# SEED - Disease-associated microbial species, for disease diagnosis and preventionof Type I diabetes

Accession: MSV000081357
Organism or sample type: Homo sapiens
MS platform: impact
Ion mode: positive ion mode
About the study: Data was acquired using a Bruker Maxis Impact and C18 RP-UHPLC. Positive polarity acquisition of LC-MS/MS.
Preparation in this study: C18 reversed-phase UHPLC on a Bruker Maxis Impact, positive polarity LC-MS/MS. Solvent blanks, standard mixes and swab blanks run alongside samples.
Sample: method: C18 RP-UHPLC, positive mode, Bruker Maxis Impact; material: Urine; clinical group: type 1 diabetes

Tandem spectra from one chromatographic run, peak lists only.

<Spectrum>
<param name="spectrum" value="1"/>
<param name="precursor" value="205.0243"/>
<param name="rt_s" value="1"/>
<masses>84.961 98.987 116.998 135.007 102.971 163.003 144.991 174.985 181.013 153.018 156.975 120.981 184.969 105.035</masses>
<heights>100 57 36 25 24 23 20 20 12 11 9 7 6 3</heights>
</Spectrum>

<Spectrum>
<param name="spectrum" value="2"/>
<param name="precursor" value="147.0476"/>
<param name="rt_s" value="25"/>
<masses>86.061 84.962 105.039 77.040</masses>
<heights>100 13 11 5</heights>
</Spectrum>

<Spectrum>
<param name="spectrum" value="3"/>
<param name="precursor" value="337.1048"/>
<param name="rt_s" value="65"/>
<masses>258.961 250.939 232.927 337.108 214.917 158.928 120.081 276.974 222.943 84.960 204.933 255.030 186.922 194.949 233.966 294.919 312.927 237.021</masses>
<heights>100 81 53 51 40 35 30 28 26 23 23 22 20 19 16 15 15 15</heights>
</Spectrum>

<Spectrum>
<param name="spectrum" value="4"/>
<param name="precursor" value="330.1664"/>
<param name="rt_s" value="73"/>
<masses>149.060 105.033 86.098 197.128 286.934 258.935 178.017 269.921 84.962 268.921 84.045 187.109 276.953</masses>
<heights>100 32 16 15 13 10 7 7 6 6 6 6 6</heights>
</Spectrum>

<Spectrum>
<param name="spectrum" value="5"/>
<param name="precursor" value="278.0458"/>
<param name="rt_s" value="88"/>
<masses>234.952 210.044 192.034 228.055 252.961 254.033 174.023 216.943 235.951 198.931 183.030 105.035 180.035 236.952 181.016 236.024 198.045 218.015</masses>
<heights>100 90 60 52 31 25 20 14 12 12 9 8 8 7 7 7 7 7</heights>
</Spectrum>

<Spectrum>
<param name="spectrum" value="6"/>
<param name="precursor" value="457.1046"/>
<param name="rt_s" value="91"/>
<masses>254.034 236.023 210.042 228.057 192.032 255.037 272.045 218.013 345.110 415.089 296.055 174.023 397.075 327.102 371.085 417.081 416.087 237.024</masses>
<heights>100 62 52 39 36 21 20 19 18 18 14 12 9 9 8 8 8 6</heights>
</Spectrum>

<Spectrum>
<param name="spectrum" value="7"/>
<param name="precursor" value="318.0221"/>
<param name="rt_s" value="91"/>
<masses>274.033 210.044 228.054 105.034 254.036 192.033 275.038 256.024 174.026 238.010 85.030 248.940 236.024 300.014 150.061 230.930 155.071 137.057</masses>
<heights>100 36 29 21 19 14 13 12 12 12 10 9 9 8 8 7 7 6</heights>
</Spectrum>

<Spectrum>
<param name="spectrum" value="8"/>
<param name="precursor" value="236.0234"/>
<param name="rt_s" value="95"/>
<masses>210.044 105.033 228.056 192.036 216.937 198.931 180.035 183.032 168.971 181.019 174.986 168.015 174.022 162.025 150.005 98.989 147.012 212.073</masses>
<heights>100 67 64 38 37 36 36 36 28 26 24 23 22 21 20 17 16 16</heights>
</Spectrum>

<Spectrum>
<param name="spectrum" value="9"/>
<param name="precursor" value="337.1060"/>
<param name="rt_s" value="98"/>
<masses>254.035 210.044 258.963 228.054 192.033 250.940 236.023 337.108 272.044 276.975 218.014 232.927 174.023 214.917 268.076 255.037 291.090 245.029</masses>
<heights>100 86 79 71 60 47 43 39 29 24 23 22 21 17 13 12 12 12</heights>
</Spectrum>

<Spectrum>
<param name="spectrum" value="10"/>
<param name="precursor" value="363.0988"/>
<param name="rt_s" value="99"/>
<masses>277.087 259.077 236.059 116.002 218.051 210.044 278.086 260.060 97.993 192.036 142.018 206.049 188.040 105.034 160.028 224.060 248.058 281.071</masses>
<heights>100 42 27 21 19 18 16 15 15 14 12 11 11 8 8 7 7 7</heights>
</Spectrum>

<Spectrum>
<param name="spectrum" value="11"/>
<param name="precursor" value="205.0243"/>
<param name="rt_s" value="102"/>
<masses>84.960 98.987 102.970 163.004 174.985 116.997 144.992 135.007 91.055 142.015 160.031 181.014 184.968 153.019 120.981 156.976 105.033 97.992</masses>
<heights>100 46 40 36 35 30 28 21 14 13 12 10 10 9 8 8 8 6</heights>
</Spectrum>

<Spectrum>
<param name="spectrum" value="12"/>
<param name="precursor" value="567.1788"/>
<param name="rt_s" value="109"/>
<masses>277.086 259.077 567.179 278.089 344.132 446.863 260.079 295.100 312.073 479.195 303.062 309.083 464.876 428.852 523.180 421.005 461.188 142.017</masses>
<heights>100 30 13 13 9 8 8 8 7 6 6 6 5 4 4 3 3 3</heights>
</Spectrum>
